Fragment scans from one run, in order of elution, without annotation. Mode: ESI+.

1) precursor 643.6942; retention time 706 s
DOMINANT [above 50% of base peak]	640.912 640.413 641.422
MAJOR [15-50%]	641.680 525.357 438.288 496.335 431.276 518.340 489.324 641.926 547.363 541.341 570.379 583.386 525.857 447.293 607.405 468.306 389.248 396.243 409.272

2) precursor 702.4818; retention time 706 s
DOMINANT [above 50% of base peak]	226.954 700.220 698.956 700.471
MAJOR [15-50%]	117.095 447.294 175.137 702.482 525.355 699.971 380.246 700.715 505.332 87.048 438.285 467.315 233.178 158.970 489.323 699.463 606.400 496.336

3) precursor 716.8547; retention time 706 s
DOMINANT [above 50% of base peak]	714.729 714.980 715.231 714.477
MAJOR [15-50%]	175.137 447.295 438.291 467.315 563.378 505.334 496.332 117.096 409.270 380.247 389.253 621.421 679.462 525.355 233.178 467.814 115.081 496.832

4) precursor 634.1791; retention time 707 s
DOMINANT [above 50% of base peak]	634.177
MAJOR [15-50%]	226.955
MINOR [4-15%]	158.967 631.409 90.982 630.927 630.663
TRACE [below 4%]	547.365 632.415 432.273 461.294 548.365 431.287 475.312 496.839 511.333 497.325 467.310 540.356 463.281 631.172 409.271

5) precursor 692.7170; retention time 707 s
DOMINANT [above 50% of base peak]	692.714
MAJOR [15-50%]	689.458 689.214
MINOR [4-15%]	689.720 410.260 562.375 613.411 468.312 233.179 690.462 504.329 409.267 117.096 157.127 417.267 563.365 175.135 482.317 431.276 540.359 467.308 656.443

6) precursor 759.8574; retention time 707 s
DOMINANT [above 50% of base peak]	759.858
MINOR [4-15%]	740.510 740.178 740.845 467.312 489.323 525.355 460.299 496.331 737.503 438.290 402.262 431.283 117.095 518.348 741.183
TRACE [below 4%]	547.364 576.389 157.128 447.298 756.498 621.416

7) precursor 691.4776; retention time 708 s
DOMINANT [above 50% of base peak]	689.458 689.214 688.963
MAJOR [15-50%]	689.710 175.137 689.969 438.289 554.382 117.094 563.369 447.291 569.381 505.328 678.205 555.369 99.086 526.347 679.458 439.289 497.323 511.330 613.411

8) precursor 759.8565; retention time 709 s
DOMINANT [above 50% of base peak]	759.857
MINOR [4-15%]	467.312 740.512 460.304 489.324 402.264 431.280 518.346 740.176 409.269 117.096
TRACE [below 4%]	373.240 447.295 438.792 740.847 460.806 547.361 679.460 438.291 737.504 175.137 563.379

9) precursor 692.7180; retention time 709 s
DOMINANT [above 50% of base peak]	692.718
MINOR [4-15%]	689.456 117.097 621.421 511.341 467.311 438.291 690.450 689.208 389.244 447.294 439.294 689.708 453.296 133.092 563.379 482.316 533.348 226.956 410.270 613.406 678.457

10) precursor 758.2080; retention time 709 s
DOMINANT [above 50% of base peak]	755.187 117.096 754.856 460.303 740.173 447.296 489.322 431.283 409.269 737.512 740.510 756.505 389.255 402.263 438.292 467.308 665.444 621.424 175.137 755.853 755.517 433.280

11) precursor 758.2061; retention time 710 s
DOMINANT [above 50% of base peak]	489.325 431.282 737.502 117.096 460.304 755.181 518.345 467.313 438.291 409.271 525.355 447.296 621.418 175.137 433.281 679.465 496.332 754.850 389.253 665.445 380.250 402.260

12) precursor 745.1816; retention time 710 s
DOMINANT [above 50% of base peak]	745.182
MAJOR [15-50%]	725.836 725.498 726.167
MINOR [4-15%]	726.502 438.290 496.332 409.269 447.297 737.502 525.353 467.309 505.336 496.835 554.375 175.138 117.094 679.462 389.255 741.509 563.375 380.252

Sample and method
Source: Mus musculus
Acquired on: impact
Material: feces
Method: LC-MS C18 positive ESI, maXis Impact
Infection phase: post
Treatment: Trypanosoma cruzi infection (CL+Luc)
Extract: 50% methanol
Health: Chagas disease (infected)
Latitude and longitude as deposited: 32.84 N, 117.26 W
Time: day 24 post-infection
Accession: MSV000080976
